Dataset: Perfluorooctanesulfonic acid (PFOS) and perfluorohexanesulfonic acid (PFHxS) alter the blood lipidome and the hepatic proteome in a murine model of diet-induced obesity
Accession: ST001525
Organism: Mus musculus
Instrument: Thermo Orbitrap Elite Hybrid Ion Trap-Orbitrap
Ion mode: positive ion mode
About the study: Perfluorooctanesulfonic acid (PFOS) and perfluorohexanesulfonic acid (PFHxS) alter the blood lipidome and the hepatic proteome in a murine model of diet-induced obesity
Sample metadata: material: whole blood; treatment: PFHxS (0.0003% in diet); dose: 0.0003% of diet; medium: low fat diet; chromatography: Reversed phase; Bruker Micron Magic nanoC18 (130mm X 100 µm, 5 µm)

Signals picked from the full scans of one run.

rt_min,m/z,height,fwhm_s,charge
0.22,352.267,4.4e4,17,-
0.51,399.199,7.6e4,21,-
0.51,425.215,6.9e4,13,-
0.51,401.037,5.9e4,13,-
0.51,367.173,5.9e4,17,-
0.51,369.188,5.4e4,17,-
0.51,405.189,4.7e4,13,-
0.51,427.230,4.1e4,13,-
0.51,379.173,3.9e4,17,-
0.51,438.239,3.8e4,13,-
0.51,357.187,3.7e4,17,-
0.51,397.183,3.6e4,21,-
0.51,423.199,3.5e4,17,-
0.51,366.197,3.1e4,13,-
0.51,397.274,2.8e4,17,-
0.65,353.070,7.1e5,15,-
0.70,855.206,1.5e8,20,1
0.70,850.251,1.0e8,24,1
0.70,355.070,5.4e7,35,1
0.70,815.213,2.8e7,17,1
0.70,781.187,6.6e6,33,1
0.70,577.126,4.3e6,24,1
0.70,869.220,3.1e6,31,1
0.70,413.073,3.0e6,28,1
0.70,799.182,2.3e6,17,1
0.70,489.071,1.3e6,24,1
0.70,358.066,1.1e6,35,-
0.70,877.187,9.4e5,24,1
0.70,437.235,7.0e5,43,-
0.70,393.210,6.7e5,43,-
0.70,565.070,6.1e5,60,-
0.70,457.099,4.1e5,17,-
0.70,711.145,3.6e5,78,-
0.70,780.228,3.5e5,14,-
0.70,892.271,3.4e5,17,1
0.70,399.057,3.3e5,17,-
0.70,383.204,3.1e5,28,-
0.70,933.329,3.0e5,13,-
0.70,357.013,2.8e5,37,-
0.70,807.572,2.2e5,27,-
0.70,475.055,2.2e5,11,-
0.70,402.964,1.9e5,14,-
0.76,376.259,1.9e8,27,1
0.76,398.241,9.7e7,27,1
0.76,393.286,1.2e7,36,1
0.76,773.493,5.2e6,17,1
0.76,751.511,3.5e6,10,1
0.76,768.537,2.1e6,10,1
0.76,709.148,8.4e5,87,-
0.76,476.367,7.9e5,30,-
0.76,381.101,3.6e5,17,-
0.76,619.134,3.5e5,27,-
0.76,423.235,3.2e5,31,-
0.76,781.554,2.8e5,98,-
0.76,433.204,2.0e5,14,-
0.92,839.175,1.1e7,46,1
0.92,783.166,6.4e6,29,1
0.92,864.265,3.2e6,37,1
0.92,475.364,2.7e6,30,-
0.92,563.089,1.6e6,23,1
0.92,400.985,1.5e6,50,-
0.92,778.211,1.4e6,29,-
0.92,419.240,1.4e6,14,-
0.92,808.582,1.3e6,98,1
0.92,915.172,1.0e6,60,1
0.92,565.283,9.8e5,32,-
0.92,397.220,8.6e5,43,-
0.92,775.594,8.4e5,57,-
0.92,531.118,8.1e5,29,-
0.92,477.230,7.1e5,27,-
0.92,481.262,6.4e5,43,-
0.92,653.335,6.1e5,46,-
0.92,780.551,6.0e5,98,-
0.92,1005.220,5.8e5,83,1
0.92,711.127,5.7e5,72,1
0.92,358.992,5.4e5,36,-
0.92,407.240,5.3e5,36,-
0.92,695.132,5.1e5,53,-
0.92,1008.242,4.8e5,76,-
0.92,564.359,4.7e5,39,-
0.92,710.149,4.6e5,63,-
0.92,785.146,4.6e5,31,-
0.92,405.225,4.6e5,43,-
0.92,432.280,4.6e5,26,-
0.92,569.314,4.4e5,46,-
0.92,505.411,4.2e5,39,-
0.92,604.354,4.2e5,94,-
0.92,873.217,4.1e5,31,-
0.92,679.155,3.7e5,70,-
0.92,469.081,3.7e5,32,-
0.92,647.165,3.6e5,94,-
0.92,677.176,3.5e5,29,-
0.92,681.134,3.4e5,45,-
0.92,549.074,3.4e5,24,-
0.92,613.340,3.4e5,24,-
0.92,491.035,3.2e5,53,-
0.92,560.327,3.1e5,98,-
0.92,575.144,2.7e5,33,-
0.92,497.272,2.5e5,41,-
0.92,753.174,2.5e5,87,-
0.92,395.240,2.3e5,28,-
0.92,741.387,2.3e5,28,-
0.98,536.166,3.8e8,23,1
0.98,503.108,1.1e8,36,1
0.98,758.221,6.5e7,62,1
0.98,519.139,5.6e7,32,1
0.98,541.120,5.5e7,32,1
0.98,415.037,4.0e7,36,1
0.98,429.089,3.0e7,46,1
0.98,351.091,1.5e7,16,1
0.98,834.219,1.4e7,79,1
0.98,540.158,8.5e6,23,1
0.98,763.176,7.5e6,49,1
0.98,782.566,5.7e6,98,1
0.98,929.224,5.3e6,76,1
0.98,707.168,4.4e6,94,1
0.98,753.613,3.7e6,70,1
0.98,489.055,3.1e6,84,1
0.98,359.028,2.7e6,46,1
0.98,691.137,2.4e6,59,1
0.98,352.089,2.2e6,14,-
0.98,507.100,2.0e6,36,1
0.98,746.606,1.7e6,72,1
0.98,779.209,1.5e6,32,1
0.98,475.003,1.4e6,80,-
0.98,431.068,1.4e6,39,1
0.98,463.130,1.4e6,14,-
0.98,427.089,1.2e6,30,1
0.98,505.087,1.0e6,90,-
0.98,906.258,7.9e5,62,-
0.98,609.309,7.9e5,39,-
0.98,521.257,7.8e5,46,-
0.98,449.348,7.7e5,34,-
0.98,521.118,7.3e5,70,-
0.98,447.099,7.3e5,56,-
0.98,617.118,6.5e5,36,1
0.98,529.139,6.2e5,52,-
0.98,691.173,5.9e5,70,-
0.98,525.288,5.7e5,37,1
0.98,983.278,5.6e5,73,-
0.98,967.247,5.5e5,79,-
0.98,433.082,5.3e5,43,-
0.98,473.076,5.3e5,19,-
0.98,985.233,5.3e5,66,1
0.98,419.030,5.2e5,39,-
0.98,639.088,5.2e5,33,-
0.98,653.124,5.1e5,86,-
0.98,373.080,4.9e5,42,-
0.98,692.174,4.8e5,56,-
0.98,806.568,4.8e5,59,-
0.98,697.361,4.6e5,49,-
0.98,547.094,4.5e5,46,-
0.98,618.243,4.5e5,23,-
0.98,733.557,4.5e5,62,-
0.98,445.084,4.3e5,39,-
0.98,359.064,4.3e5,45,-
0.98,399.006,4.2e5,32,-
0.98,471.097,4.2e5,36,-
0.98,913.193,4.2e5,90,1
0.98,608.362,4.1e5,35,-
0.98,476.307,4.1e5,56,-
0.98,721.593,4.1e5,80,-
0.98,543.099,4.0e5,59,-
0.98,713.106,3.8e5,39,-
0.98,908.257,3.8e5,56,-
0.98,402.981,3.7e5,43,-
0.98,621.113,3.6e5,42,-
0.98,433.047,3.5e5,26,-
0.98,413.215,3.5e5,39,-
0.98,689.179,3.5e5,77,-
0.98,752.607,3.2e5,59,-
0.98,612.163,3.2e5,27,-
0.98,537.800,3.1e5,20,-
0.98,648.380,3.1e5,98,-
0.98,520.332,3.0e5,94,-
0.98,391.209,2.9e5,28,-
0.98,800.243,2.6e5,46,-
0.98,537.535,2.4e5,33,-
0.98,549.058,2.3e5,56,-
0.98,481.277,2.1e5,28,-
1.05,761.588,1.7e7,76,1
1.05,487.092,5.4e6,19,1
1.05,409.175,5.1e6,9,-
1.05,387.193,3.0e6,16,1
1.05,1154.279,1.4e6,72,1
1.05,1225.299,9.0e5,76,1
1.05,718.574,8.7e5,76,1
1.05,931.202,7.6e5,36,1
1.05,784.587,6.4e5,76,1
1.05,564.074,6.2e5,83,-
1.05,772.584,3.3e5,73,-
1.05,580.105,3.0e5,90,-
1.05,1062.253,2.9e5,73,-
1.05,744.590,2.9e5,76,-
1.09,1003.243,4.6e6,76,1
1.09,741.195,4.3e6,63,1
1.09,788.607,6.4e5,70,-
1.09,892.229,6.3e5,76,1
1.09,746.569,6.3e5,76,-
1.09,637.093,5.8e5,90,-
1.09,455.120,5.7e5,33,-
1.09,917.170,5.6e5,60,1
1.09,810.600,3.7e5,76,-
1.09,603.157,3.3e5,94,-
1.09,848.235,2.8e5,80,-
1.13,720.590,7.8e5,80,-
1.13,637.108,7.5e5,49,1
1.13,1059.251,6.4e5,79,1
1.13,907.259,5.7e5,76,-
1.13,781.206,5.3e5,29,-
1.13,476.003,5.1e5,50,-
1.13,605.136,4.3e5,50,-
1.13,832.240,4.1e5,83,1
1.13,768.587,3.8e5,98,-
1.13,928.245,3.7e5,53,-
1.13,698.663,3.7e5,32,-
1.13,858.184,3.5e5,23,1
1.13,787.125,2.9e5,56,-
1.13,577.105,2.9e5,33,-
1.19,760.584,3.7e7,76,-
1.19,889.232,1.7e6,79,-
1.19,562.128,1.5e6,36,1
1.19,734.569,1.3e6,86,1
1.19,1007.241,8.5e5,76,-
1.19,732.553,7.6e5,76,-
1.19,857.184,3.9e5,35,-
1.19,477.000,3.6e5,60,-
1.19,1156.278,3.4e5,79,-
1.19,502.107,2.4e5,61,-
1.26,411.094,1.7e8,29,1
1.26,559.131,2.4e7,84,-
1.26,425.109,9.2e6,59,-
1.26,786.600,6.4e6,80,1
1.26,373.098,4.9e6,29,1
1.26,758.569,2.9e6,76,1
1.26,963.250,2.6e6,76,1
1.26,1151.280,2.1e6,76,1
1.26,563.074,1.8e6,76,-
1.26,415.087,1.7e6,18,-
1.26,389.112,1.6e6,29,1
1.26,890.232,1.6e6,66,1
1.26,1111.287,1.6e6,72,1
1.26,725.164,1.1e6,70,1
1.26,549.022,8.7e5,76,1
1.26,579.105,8.5e5,83,-
1.26,1185.306,7.9e5,57,1
1.26,396.069,4.6e5,23,-
1.26,934.221,4.2e5,77,-
1.26,401.984,4.2e5,53,-
1.26,623.041,4.0e5,70,-
1.26,565.053,3.9e5,70,-
1.26,913.215,3.6e5,76,-
1.26,747.573,3.6e5,76,-
1.26,776.598,3.5e5,94,-
1.26,652.145,3.3e5,79,-
1.26,638.093,3.2e5,79,-
1.26,873.199,3.2e5,35,-
1.26,727.143,3.2e5,87,-
1.26,654.124,3.1e5,70,-
1.26,927.248,3.0e5,63,-
1.26,534.970,2.9e5,38,-
1.26,792.226,2.4e5,46,-
1.26,755.153,2.2e5,23,-
1.26,1259.325,2.0e5,33,-
1.31,427.106,1.3e6,66,-
1.31,910.217,6.5e5,83,-
1.31,990.210,3.1e5,56,-
1.31,639.072,2.5e5,57,-
1.31,1299.317,2.5e5,30,-
1.35,561.111,4.7e6,20,1
1.35,797.182,3.1e5,30,-
1.35,840.213,2.9e5,73,-
1.35,785.146,2.6e5,51,-
1.42,1006.242,2.0e6,76,-
1.42,686.182,1.9e6,80,1
1.42,775.253,8.1e5,76,-
1.42,693.153,3.0e5,63,-
1.42,1301.317,2.5e5,30,-
1.42,1230.297,2.5e5,29,-
1.42,711.165,2.3e5,48,-
1.47,756.552,3.1e5,98,-
1.53,998.287,9.4e6,77,-
1.53,1223.342,1.7e6,70,-
1.53,911.217,5.7e5,83,1
1.53,929.264,4.7e5,74,-
1.53,785.183,2.1e5,48,-
1.53,713.091,1.7e5,44,-
1.59,628.195,5.0e6,48,1
1.59,981.277,1.8e6,73,1
1.59,774.252,1.2e6,73,-
1.59,987.211,7.0e5,73,1
1.59,651.144,5.2e5,76,-
1.59,776.250,4.9e5,70,-
1.59,1131.292,3.2e5,61,-
1.59,1298.361,3.1e5,66,-
1.59,1062.231,3.0e5,46,-
1.59,968.246,2.5e5,59,-
1.59,1091.276,1.9e5,30,-
1.59,1302.317,1.7e5,19,-
1.59,661.654,1.6e5,23,-
1.63,633.150,1.1e7,70,1
1.63,1037.269,8.8e6,46,1
1.63,1055.296,3.4e6,73,1
1.63,610.184,2.4e6,57,1
1.63,1082.257,1.9e6,47,1
1.63,593.157,9.4e5,73,1
1.63,1151.321,8.4e5,66,1
1.63,1295.362,7.4e5,58,1
1.63,1021.237,4.5e5,47,1
1.63,632.189,1.9e5,37,-
1.63,786.146,1.8e5,48,-
1.63,651.124,1.5e5,20,-
1.68,1077.261,1.5e7,47,1
1.68,501.107,8.4e5,73,-
1.68,1012.303,3.9e5,47,1
1.68,668.176,2.9e5,94,-
1.68,938.285,2.8e5,61,-
1.68,1058.273,2.7e5,70,-
1.68,984.275,2.5e5,52,-
1.68,439.125,2.1e5,41,-
1.68,507.083,1.8e5,36,-
1.68,677.176,1.5e5,42,-
1.74,485.113,2.2e8,16,1
1.74,355.070,4.8e7,14,1
1.74,445.120,3.6e7,16,1
1.74,429.089,3.4e7,16,1
1.74,377.263,1.2e7,16,-
1.74,356.069,1.0e7,14,-
1.74,373.098,7.6e6,14,-
1.74,463.131,5.6e6,16,1
1.74,489.105,2.9e6,16,1
1.74,480.157,1.6e6,14,1
1.74,374.097,1.2e6,14,-
1.74,1224.342,1.0e6,66,1
1.74,573.147,8.2e5,84,1
1.74,358.065,7.5e5,16,-
1.74,491.052,6.7e5,27,1
1.74,449.114,5.8e5,17,-
1.74,470.088,5.6e5,14,-
1.74,418.995,5.1e5,80,-
1.74,375.095,4.7e5,21,-
1.74,507.094,4.0e5,14,-
1.74,506.086,2.8e5,88,-
1.74,469.081,2.7e5,35,-
1.74,849.235,2.1e5,44,-
1.74,690.176,1.6e5,27,-
1.74,736.432,1.6e5,45,-
1.81,499.128,5.4e6,41,1
1.81,1054.296,3.4e6,73,-
1.81,1220.343,2.4e6,66,1
1.81,980.277,2.1e6,76,-
1.81,630.191,1.6e6,44,1
1.81,1294.362,5.5e5,77,-
1.81,494.173,5.3e5,31,-
1.81,926.247,4.2e5,27,-
1.81,1002.265,3.7e5,68,-
1.81,1130.291,2.9e5,63,-
1.81,1132.293,2.7e5,51,-
1.81,611.168,2.3e5,48,-
1.81,930.264,2.1e5,47,-
1.81,1092.277,2.0e5,23,-
1.81,1299.359,1.6e5,27,-
1.81,711.112,1.6e5,36,-
1.86,1072.306,5.3e7,44,1
1.86,999.288,8.7e6,70,1
1.86,924.269,8.7e6,77,1
1.86,1146.324,4.9e6,74,1
1.86,635.129,3.1e6,21,1
1.86,982.256,2.5e6,51,1
1.86,524.371,2.0e6,41,1
1.86,1087.321,7.8e5,37,1
1.86,1086.321,6.9e5,45,-
1.86,595.137,5.6e5,34,1
1.86,686.218,5.2e5,77,1
1.86,1297.361,5.1e5,59,-
1.86,642.210,5.1e5,52,1
1.86,716.229,2.9e5,42,-
1.86,939.285,2.9e5,47,1
1.86,1084.256,2.8e5,44,-
1.86,692.406,2.4e5,58,-
1.86,693.709,2.3e5,40,-
1.86,608.384,2.0e5,25,-
1.86,781.227,1.5e5,20,-
1.92,776.232,4.2e6,98,1
1.97,560.132,9.5e6,48,-
1.97,554.176,4.3e6,38,1
1.97,568.191,7.5e5,45,1
1.97,575.126,7.4e5,38,1
1.97,471.061,4.1e5,65,-
1.97,1000.267,4.0e5,32,-
1.97,453.141,2.3e5,39,-
1.97,477.146,1.9e5,28,-
1.97,669.173,1.8e5,52,-
2.03,760.201,3.0e7,29,1
2.03,765.156,7.0e6,29,1
2.03,561.128,5.2e6,84,-
2.03,702.213,4.5e6,55,1
2.03,908.238,1.7e6,36,1
2.03,537.150,6.8e5,42,1
2.03,667.176,5.7e5,81,-
